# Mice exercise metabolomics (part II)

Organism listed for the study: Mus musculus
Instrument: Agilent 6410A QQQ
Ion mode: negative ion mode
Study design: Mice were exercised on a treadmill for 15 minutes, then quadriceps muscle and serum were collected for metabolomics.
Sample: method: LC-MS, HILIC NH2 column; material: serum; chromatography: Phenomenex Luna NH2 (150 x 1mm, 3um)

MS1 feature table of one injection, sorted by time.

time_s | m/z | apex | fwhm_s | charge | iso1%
1714 | 233.053 | 9.2e2 | 15 | - | -
1714 | 129.096 | 9.0e2 | 12 | - | -
1714 | 221.849 | 8.4e2 | 23 | - | -
1714 | 330.089 | 8.2e2 | 6 | - | -
1714 | 270.941 | 8.0e2 | 10 | - | -
1715 | 177.045 | 1.2e3 | 10 | - | -
1715 | 271.163 | 9.2e2 | 58 | - | -
1715 | 341.038 | 7.8e2 | 17 | - | -
1716 | 310.906 | 1.3e3 | 51 | - | -
1716 | 293.183 | 9.4e2 | 55 | - | -
1716 | 290.910 | 8.4e2 | 12 | - | -
1717 | 173.961 | 1.6e3 | 22 | - | -
1718 | 257.824 | 1.4e3 | 79 | - | -
1718 | 219.850 | 1.2e3 | 50 | - | -
1718 | 275.112 | 1.0e3 | 19 | - | -
1719 | 259.926 | 8.2e2 | 32 | - | -
1720 | 341.034 | 8.0e2 | 9 | - | -
1721 | 265.156 | 1.8e3 | 9 | - | -
1721 | 337.907 | 8.4e2 | 31 | - | -
1721 | 262.077 | 8.2e2 | 9 | - | -
1722 | 325.025 | 2.5e3 | 38 | - | -
1722 | 136.942 | 2.4e3 | 43 | - | -
1722 | 339.038 | 1.8e3 | 85 | - | -
1722 | 235.187 | 1.5e3 | 22 | - | -
1722 | 330.984 | 1.1e3 | 13 | - | -
1722 | 326.037 | 1.1e3 | 10 | - | -
1722 | 212.934 | 9.3e2 | 24 | - | -
1723 | 257.929 | 1.2e3 | 109 | - | -
1723 | 196.909 | 1.0e3 | 9 | - | -
1723 | 494.973 | 8.0e2 | 37 | - | -
1724 | 263.061 | 1.6e3 | 38 | - | -
1724 | 280.989 | 1.1e3 | 71 | - | -
1724 | 470.257 | 9.4e2 | 23 | - | -
1724 | 195.038 | 9.2e2 | 11 | - | -
1726 | 256.241 | 1.7e3 | 34 | - | -
1726 | 234.007 | 9.4e2 | 6 | - | -
1727 | 214.919 | 1.2e3 | 72 | - | -
1727 | 129.095 | 9.6e2 | 8 | - | -
1729 | 208.077 | 2.6e3 | 56 | - | -
1730 | 271.094 | 8.5e2 | 10 | - | -
1731 | 171.144 | 2.2e3 | 44 | - | -
1731 | 209.940 | 2.0e3 | 73 | - | -
1731 | 377.090 | 8.7e2 | 11 | - | -
1731 | 211.936 | 8.3e2 | 18 | - | -
1732 | 121.032 | 9.9e2 | 8 | - | -
1732 | 241.222 | 9.4e2 | 43 | - | -
1732 | 380.980 | 8.2e2 | 34 | - | -
1733 | 253.018 | 1.0e3 | 16 | - | -
1733 | 275.111 | 9.6e2 | 17 | - | -
1733 | 470.263 | 9.3e2 | 5 | - | -
1734 | 173.964 | 1.7e3 | 23 | - | -
1734 | 177.045 | 1.6e3 | 20 | - | -
1734 | 326.034 | 1.3e3 | 32 | - | -
1734 | 274.060 | 1.2e3 | 7 | - | -
1734 | 271.091 | 8.7e2 | 15 | - | -
1734 | 270.943 | 8.2e2 | 11 | - | -
1735 | 227.207 | 1.6e3 | 14 | - | -
1735 | 129.098 | 1.0e3 | 15 | - | -
1735 | 635.361 | 8.6e2 | 21 | - | -
1735 | 396.869 | 8.4e2 | 67 | - | -
1736 | 312.913 | 2.3e3 | 63 | - | -
1736 | 265.152 | 2.3e3 | 66 | - | -
1736 | 209.073 | 1.6e3 | 55 | - | -
1736 | 174.065 | 1.0e3 | 56 | - | -
1737 | 248.049 | 1.7e3 | 36 | - | -
1737 | 197.812 | 1.7e3 | 66 | - | -
1737 | 310.909 | 1.1e3 | 12 | - | -
1738 | 292.896 | 1.8e3 | 42 | - | -
1738 | 136.897 | 9.9e2 | 72 | - | -
1740 | 265.156 | 2.0e3 | 9 | - | -
1740 | 330.924 | 1.9e3 | 83 | - | -
1740 | 235.189 | 1.5e3 | 10 | - | -
1740 | 330.084 | 9.3e2 | 12 | - | -
1740 | 259.925 | 8.3e2 | 32 | - | -
1741 | 193.059 | 2.5e3 | 67 | - | -
1741 | 330.978 | 1.2e3 | 51 | - | -
1741 | 195.039 | 1.0e3 | 15 | - | -
1741 | 250.984 | 9.2e2 | 56 | - | -
1741 | 335.907 | 8.6e2 | 25 | - | -
1741 | 291.104 | 8.1e2 | 12 | - | -
1741 | 293.179 | 7.7e2 | 6 | - | -
1742 | 195.817 | 1.3e3 | 45 | - | -
1742 | 744.956 | 9.5e2 | 93 | - | -
1743 | 284.271 | 8.6e2 | 18 | - | -
1744 | 255.827 | 1.3e3 | 16 | - | -
1744 | 199.810 | 9.5e2 | 41 | - | -
1744 | 311.915 | 8.9e2 | 28 | - | -
1744 | 316.068 | 8.0e2 | 28 | - | -
1746 | 248.047 | 1.7e3 | 30 | - | -
1746 | 173.961 | 1.6e3 | 24 | - | -
1746 | 274.057 | 1.5e3 | 53 | - | -
1746 | 253.018 | 1.1e3 | 8 | - | -
1746 | 121.035 | 1.0e3 | 55 | - | -
1746 | 268.160 | 8.3e2 | 49 | - | -
1746 | 146.030 | 7.8e2 | 50 | - | -
1746 | 334.150 | 7.7e2 | 22 | - | -
1747 | 332.922 | 1.0e3 | 53 | - | -
1747 | 489.278 | 8.9e2 | 11 | - | -
1748 | 487.289 | 9.2e2 | 8 | - | -
1749 | 155.951 | 8.4e2 | 21 | - | -
1750 | 272.888 | 1.7e3 | 146 | - | -
1750 | 227.208 | 1.7e3 | 6 | - | -
1750 | 327.024 | 1.1e3 | 63 | - | -
1750 | 230.992 | 1.0e3 | 48 | - | -
1750 | 341.037 | 8.9e2 | 30 | - | -
1750 | 221.847 | 7.7e2 | 59 | - | -
1751 | 444.981 | 8.4e2 | 82 | - | -
1751 | 285.052 | 8.3e2 | 8 | - | -
1752 | 314.908 | 1.0e3 | 7 | - | -
1752 | 380.977 | 7.6e2 | 13 | - | -
1753 | 234.930 | 2.1e3 | 12 | - | -
1753 | 195.817 | 1.2e3 | 4 | - | -
1753 | 234.009 | 8.8e2 | 24 | - | -
1753 | 250.046 | 8.0e2 | 29 | - | -
1754 | 192.073 | 9.1e2 | 61 | - | -
1754 | 211.936 | 8.8e2 | 6 | - | -
1754 | 211.070 | 8.5e2 | 32 | - | -
1755 | 256.239 | 1.4e3 | 15 | - | -
1755 | 494.971 | 8.8e2 | 9 | - | -
1756 | 292.898 | 1.3e3 | 19 | - | -
1756 | 313.912 | 8.3e2 | 43 | - | -
1757 | 271.091 | 1.0e3 | 11 | - | -
1758 | 227.205 | 1.9e3 | 15 | - | -
1758 | 253.015 | 9.3e2 | 8 | - | -
1759 | 274.054 | 1.5e3 | 9 | - | -
1759 | 195.813 | 1.4e3 | 14 | - | -
1759 | 129.095 | 1.0e3 | 30 | - | -
1760 | 196.909 | 1.0e3 | 33 | - | -
1760 | 329.102 | 8.7e2 | 12 | - | -
1760 | 341.032 | 7.9e2 | 8 | - | -
1760 | 234.005 | 7.8e2 | 9 | - | -
1761 | 255.829 | 1.4e3 | 30 | - | -
1761 | 130.995 | 9.8e2 | 14 | - | -
1761 | 262.070 | 9.1e2 | 18 | - | -
1762 | 325.024 | 2.1e3 | 33 | - | -
1763 | 235.185 | 1.5e3 | 8 | - | -
1763 | 257.821 | 1.5e3 | 16 | - | -
1763 | 219.847 | 1.0e3 | 9 | - | -
1763 | 331.106 | 9.4e2 | 28 | - | -
1763 | 285.050 | 8.6e2 | 11 | - | -
1763 | 225.084 | 7.8e2 | 22 | - | -
1764 | 310.905 | 1.0e3 | 13 | - | -
1764 | 136.893 | 7.9e2 | 9 | - | -
1765 | 195.818 | 1.4e3 | 19 | - | -
1765 | 487.284 | 9.7e2 | 18 | - | -
1765 | 284.272 | 9.7e2 | 54 | - | -
1765 | 192.077 | 8.1e2 | 12 | - | -
1766 | 177.046 | 1.5e3 | 21 | - | -
1766 | 293.180 | 8.2e2 | 4 | - | -
1767 | 136.940 | 1.7e3 | 23 | - | -
1768 | 173.964 | 1.3e3 | 11 | - | -
1768 | 326.038 | 8.7e2 | 6 | - | -
1768 | 174.067 | 8.2e2 | 11 | - | -
1768 | 316.072 | 8.0e2 | 15 | - | -
1769 | 143.113 | 2.2e3 | 81 | - | -
1769 | 180.997 | 1.0e3 | 8 | - | -
1770 | 208.079 | 2.5e3 | 24 | - | -
1770 | 199.177 | 1.4e3 | 19 | - | -
1770 | 195.039 | 1.1e3 | 15 | - | -
1770 | 233.049 | 8.0e2 | 18 | - | -
1771 | 336.907 | 1.9e3 | 6 | - | -
1771 | 289.917 | 8.7e2 | 16 | - | -
1771 | 487.295 | 8.3e2 | 6 | - | -
1772 | 265.153 | 2.3e3 | 43 | 1 | 17
1772 | 171.145 | 1.9e3 | 26 | - | -
1772 | 209.076 | 1.2e3 | 14 | - | -
1772 | 310.909 | 1.0e3 | 34 | - | -
1772 | 129.099 | 1.0e3 | 12 | - | -
1772 | 327.027 | 9.8e2 | 9 | - | -
1772 | 130.999 | 8.7e2 | 20 | - | -
1773 | 250.989 | 1.0e3 | 6 | - | -
1774 | 312.912 | 2.3e3 | 80 | - | -
1774 | 197.814 | 1.7e3 | 20 | - | -
1774 | 136.943 | 1.7e3 | 27 | - | -
1775 | 292.895 | 1.7e3 | 13 | - | -
1776 | 325.026 | 2.1e3 | 16 | - | -
1776 | 227.209 | 1.9e3 | 13 | - | -
1776 | 156.951 | 7.7e2 | 14 | - | -
1777 | 136.895 | 8.9e2 | 8 | - | -
1777 | 250.046 | 8.9e2 | 10 | - | -
1778 | 193.061 | 2.6e3 | 18 | - | -
1778 | 284.275 | 1.1e3 | 46 | - | -
1778 | 173.965 | 1.1e3 | 12 | - | -
1778 | 180.999 | 7.9e2 | 9 | - | -
1779 | 129.098 | 1.1e3 | 14 | - | -
1779 | 275.114 | 9.1e2 | 14 | - | -
1779 | 341.039 | 8.4e2 | 14 | - | -
1780 | 287.914 | 1.5e3 | 24 | - | -
1780 | 219.849 | 8.9e2 | 59 | - | -
1781 | 272.892 | 1.6e3 | 17 | - | -
1781 | 330.093 | 8.9e2 | 10 | - | -
1782 | 327.022 | 1.2e3 | 8 | - | -
1783 | 271.162 | 1.0e3 | 47 | - | -
1783 | 162.843 | 8.9e2 | 32 | - | -
1783 | 211.068 | 8.8e2 | 23 | - | -
1784 | 143.111 | 2.0e3 | 14 | - | -
1784 | 274.057 | 1.6e3 | 47 | - | -
1784 | 199.174 | 1.3e3 | 11 | - | -
1784 | 196.911 | 1.0e3 | 22 | - | -
1785 | 265.151 | 1.9e3 | 12 | - | -
1785 | 327.028 | 1.1e3 | 13 | - | -
1786 | 234.926 | 2.2e3 | 75 | - | -
1786 | 209.938 | 1.6e3 | 17 | - | -
1786 | 59.018 | 1.5e3 | 78 | - | -
1786 | 173.962 | 1.2e3 | 39 | - | -
1787 | 271.089 | 1.2e3 | 15 | - | -
1788 | 235.188 | 1.5e3 | 34 | - | -
1789 | 289.914 | 7.6e2 | 4 | - | -
1790 | 227.206 | 1.9e3 | 71 | 1 | 24
1790 | 394.981 | 8.0e2 | 65 | - | -
1790 | 396.868 | 7.8e2 | 32 | - | -
1791 | 136.940 | 1.8e3 | 156 | - | -
1791 | 199.174 | 1.5e3 | 15 | - | -
1791 | 326.034 | 9.8e2 | 18 | - | -
1791 | 241.224 | 9.1e2 | 22 | - | -
1792 | 233.929 | 2.3e3 | 72 | - | -
1792 | 262.066 | 8.8e2 | 5 | - | -
1792 | 352.860 | 7.7e2 | 34 | - | -
1793 | 417.078 | 2.3e3 | 56 | - | -
1794 | 310.905 | 9.0e2 | 8 | - | -
1794 | 259.924 | 8.5e2 | 22 | - | -
1795 | 325.022 | 2.1e3 | 18 | - | -
1795 | 255.827 | 1.3e3 | 40 | - | -
1795 | 199.809 | 1.0e3 | 52 | - | -
1795 | 487.286 | 9.0e2 | 31 | - | -
1795 | 316.065 | 8.4e2 | 16 | - | -
1795 | 644.962 | 7.7e2 | 59 | - | -
1796 | 345.096 | 1.2e3 | 39 | - | -
1796 | 744.958 | 8.5e2 | 33 | - | -
1797 | 292.894 | 1.4e3 | 12 | - | -
1797 | 230.989 | 9.5e2 | 12 | - | -
1798 | 336.902 | 2.3e3 | 228 | - | -
1798 | 292.895 | 1.2e3 | 104 | - | -
1798 | 332.919 | 1.1e3 | 35 | - | -
1799 | 256.240 | 1.6e3 | 17 | - | -
1801 | 327.022 | 9.5e2 | 12 | - | -
1801 | 180.996 | 8.1e2 | 12 | - | -
1802 | 494.971 | 8.8e2 | 41 | - | -
1802 | 130.997 | 7.8e2 | 28 | - | -
1803 | 195.038 | 1.0e3 | 21 | - | -
1803 | 250.045 | 8.6e2 | 31 | - | -
1803 | 366.891 | 7.9e2 | 35 | - | -
1805 | 330.979 | 1.2e3 | 36 | - | -
1805 | 253.022 | 1.0e3 | 19 | - | -
1805 | 155.950 | 8.2e2 | 47 | - | -
1805 | 289.914 | 7.9e2 | 41 | - | -
1806 | 197.812 | 1.8e3 | 39 | - | -
1807 | 174.959 | 1.4e3 | 146 | - | -
1807 | 326.031 | 1.0e3 | 5 | - | -
1809 | 199.176 | 1.6e3 | 25 | - | -
1809 | 257.826 | 1.1e3 | 14 | - | -
1809 | 311.916 | 9.0e2 | 23 | - | -
1810 | 234.008 | 1.0e3 | 38 | - | -
1810 | 250.986 | 8.9e2 | 17 | - | -
1811 | 417.077 | 2.1e3 | 50 | - | -
1811 | 248.049 | 1.9e3 | 43 | - | -
1811 | 314.911 | 1.2e3 | 109 | - | -
1811 | 214.921 | 1.1e3 | 9 | - | -
1811 | 347.097 | 7.6e2 | 14 | - | -
1812 | 196.907 | 1.1e3 | 32 | - | -
1812 | 211.068 | 9.6e2 | 19 | - | -
1812 | 331.105 | 8.7e2 | 42 | - | -
1813 | 171.142 | 2.1e3 | 75 | - | -
1813 | 339.040 | 1.9e3 | 73 | - | -
1813 | 345.092 | 1.2e3 | 13 | - | -
1813 | 162.843 | 7.6e2 | 12 | - | -
1814 | 143.112 | 2.4e3 | 36 | - | -
1814 | 325.028 | 2.0e3 | 16 | - | -
1815 | 288.069 | 9.0e2 | 9 | - | -
1816 | 195.038 | 1.3e3 | 47 | - | -
1817 | 271.089 | 1.0e3 | 9 | - | -
1817 | 257.823 | 8.4e2 | 7 | - | -
1817 | 262.069 | 7.8e2 | 24 | - | -
1818 | 330.923 | 1.8e3 | 66 | - | -
1818 | 256.242 | 1.6e3 | 22 | - | -
1818 | 275.112 | 9.3e2 | 10 | - | -
1818 | 316.065 | 8.1e2 | 9 | - | -
1819 | 271.092 | 1.2e3 | 30 | - | -
1819 | 327.025 | 1.1e3 | 32 | - | -
1819 | 314.910 | 1.0e3 | 66 | - | -
1820 | 136.897 | 9.5e2 | 20 | - | -
1821 | 326.033 | 9.7e2 | 12 | - | -
1822 | 265.152 | 1.6e3 | 26 | - | -
1823 | 209.072 | 1.6e3 | 58 | - | -
1823 | 329.098 | 1.1e3 | 99 | - | -
1824 | 332.921 | 8.7e2 | 26 | - | -
1825 | 380.979 | 7.8e2 | 68 | - | -
1826 | 330.975 | 9.0e2 | 7 | - | -
1827 | 275.109 | 8.2e2 | 8 | - | -
1827 | 174.064 | 7.8e2 | 7 | - | -
1828 | 197.815 | 1.6e3 | 11 | - | -
1828 | 196.908 | 9.5e2 | 30 | - | -
1828 | 250.048 | 9.2e2 | 18 | - | -
1828 | 284.272 | 9.1e2 | 52 | - | -
1829 | 160.847 | 8.9e2 | 65 | - | -
1830 | 487.289 | 7.6e2 | 7 | - | -
1831 | 130.997 | 8.6e2 | 42 | - | -
1832 | 134.900 | 2.1e3 | 14 | - | -
1832 | 121.034 | 1.2e3 | 55 | - | -
1832 | 234.008 | 8.4e2 | 22 | - | -
1832 | 276.055 | 7.9e2 | 22 | - | -
1833 | 325.023 | 2.1e3 | 42 | - | -
1833 | 197.811 | 1.8e3 | 11 | - | -
1833 | 209.937 | 1.7e3 | 19 | - | -
1833 | 257.930 | 8.7e2 | 12 | - | -
1834 | 330.085 | 8.7e2 | 10 | - | -
1834 | 199.808 | 8.5e2 | 28 | - | -
1835 | 316.070 | 8.9e2 | 17 | - | -
1836 | 345.097 | 1.1e3 | 8 | - | -
1836 | 255.826 | 1.0e3 | 31 | - | -
1836 | 262.068 | 7.6e2 | 12 | - | -
1838 | 194.910 | 2.2e3 | 14 | - | -
1840 | 214.918 | 8.0e2 | 12 | - | -
1841 | 257.824 | 1.1e3 | 23 | - | -
1842 | 129.097 | 1.3e3 | 68 | - | -
1842 | 271.088 | 1.2e3 | 22 | - | -
1842 | 241.220 | 9.6e2 | 35 | - | -
1842 | 180.996 | 9.0e2 | 38 | - | -
1843 | 265.150 | 1.3e3 | 7 | - | -
1844 | 177.043 | 1.5e3 | 18 | - | -
1844 | 211.067 | 7.8e2 | 18 | - | -
1845 | 326.033 | 1.4e3 | 39 | - | -
1845 | 330.088 | 8.4e2 | 26 | - | -
1845 | 250.045 | 8.2e2 | 21 | - | -
1845 | 257.935 | 8.1e2 | 4 | - | -
1846 | 280.991 | 7.7e2 | 8 | - | -
1847 | 143.114 | 2.1e3 | 8 | - | -
1847 | 197.813 | 1.8e3 | 6 | - | -
1847 | 274.057 | 1.7e3 | 50 | - | -
1848 | 193.056 | 2.3e3 | 7 | - | -
1848 | 310.910 | 9.1e2 | 17 | - | -
1848 | 174.062 | 8.5e2 | 21 | - | -
1849 | 250.985 | 8.8e2 | 23 | - | -
1850 | 325.027 | 2.1e3 | 18 | - | -
1850 | 227.208 | 1.3e3 | 15 | - | -
1851 | 263.060 | 1.9e3 | 23 | - | -
1851 | 174.962 | 1.4e3 | 10 | - | -
1851 | 265.154 | 1.2e3 | 13 | - | -
1851 | 136.896 | 1.1e3 | 20 | - | -
1851 | 275.111 | 9.0e2 | 28 | - | -
1851 | 196.910 | 8.9e2 | 17 | - | -
1852 | 312.916 | 2.4e3 | 8 | - | -
1852 | 199.176 | 1.4e3 | 24 | - | -
1852 | 366.896 | 7.9e2 | 13 | - | -
1853 | 235.187 | 1.3e3 | 25 | - | -
1853 | 211.937 | 1.1e3 | 23 | - | -
1853 | 257.934 | 7.9e2 | 7 | - | -
1854 | 345.092 | 1.3e3 | 49 | - | -
1855 | 339.037 | 1.5e3 | 16 | - | -
1856 | 271.091 | 1.1e3 | 28 | - | -
1857 | 271.086 | 9.2e2 | 9 | - | -
1858 | 417.080 | 1.9e3 | 8 | - | -
1859 | 365.034 | 8.6e2 | 19 | - | -
1859 | 280.987 | 7.8e2 | 13 | - | -
1862 | 177.046 | 1.8e3 | 49 | - | -
1862 | 332.921 | 9.4e2 | 44 | - | -
1862 | 649.076 | 8.4e2 | 73 | - | -
1862 | 334.150 | 7.7e2 | 21 | - | -
1863 | 194.910 | 2.4e3 | 29 | - | -
1863 | 327.021 | 9.4e2 | 8 | - | -
1864 | 234.926 | 1.8e3 | 11 | - | -
1864 | 274.055 | 1.6e3 | 6 | - | -
1864 | 172.835 | 8.0e2 | 10 | - | -
1865 | 248.046 | 2.2e3 | 11 | - | -
1865 | 121.033 | 1.2e3 | 15 | - | -
1865 | 705.996 | 9.3e2 | 120 | - | -
1865 | 136.895 | 8.8e2 | 7 | - | -
1865 | 341.036 | 8.5e2 | 18 | - | -
1865 | 180.992 | 7.6e2 | 6 | - | -
1866 | 209.070 | 1.3e3 | 11 | - | -
1866 | 173.961 | 1.3e3 | 11 | - | -
1866 | 284.271 | 9.0e2 | 10 | - | -
1867 | 195.815 | 1.6e3 | 112 | - | -
1867 | 211.068 | 9.1e2 | 71 | - | -
1867 | 253.021 | 9.1e2 | 35 | - | -
1867 | 259.925 | 7.9e2 | 32 | - | -
1868 | 339.039 | 1.5e3 | 20 | - | -
1868 | 234.004 | 9.1e2 | 12 | - | -
1868 | 292.898 | 8.0e2 | 17 | - | -
1869 | 233.928 | 2.0e3 | 152 | - | -
1869 | 330.084 | 9.6e2 | 11 | - | -
1870 | 263.060 | 1.6e3 | 9 | - | -
1871 | 143.113 | 2.0e3 | 17 | - | -
1871 | 326.034 | 1.3e3 | 15 | - | -
1872 | 256.239 | 1.7e3 | 91 | - | -
1873 | 130.996 | 9.7e2 | 46 | - | -
1873 | 196.910 | 9.4e2 | 8 | - | -
1873 | 195.039 | 7.7e2 | 19 | - | -
1874 | 274.057 | 1.6e3 | 11 | - | -
1875 | 327.026 | 1.2e3 | 13 | - | -
1875 | 173.963 | 1.1e3 | 14 | - | -
1875 | 225.083 | 8.0e2 | 25 | - | -
1876 | 197.811 | 2.0e3 | 94 | - | -
1876 | 316.067 | 8.6e2 | 49 | - | -
1877 | 265.149 | 9.3e2 | 8 | - | -
1877 | 257.928 | 7.6e2 | 12 | - | -
1880 | 284.272 | 1.0e3 | 30 | - | -
1880 | 694.959 | 8.8e2 | 90 | - | -
1881 | 325.027 | 1.9e3 | 12 | - | -
1881 | 327.022 | 1.1e3 | 20 | - | -
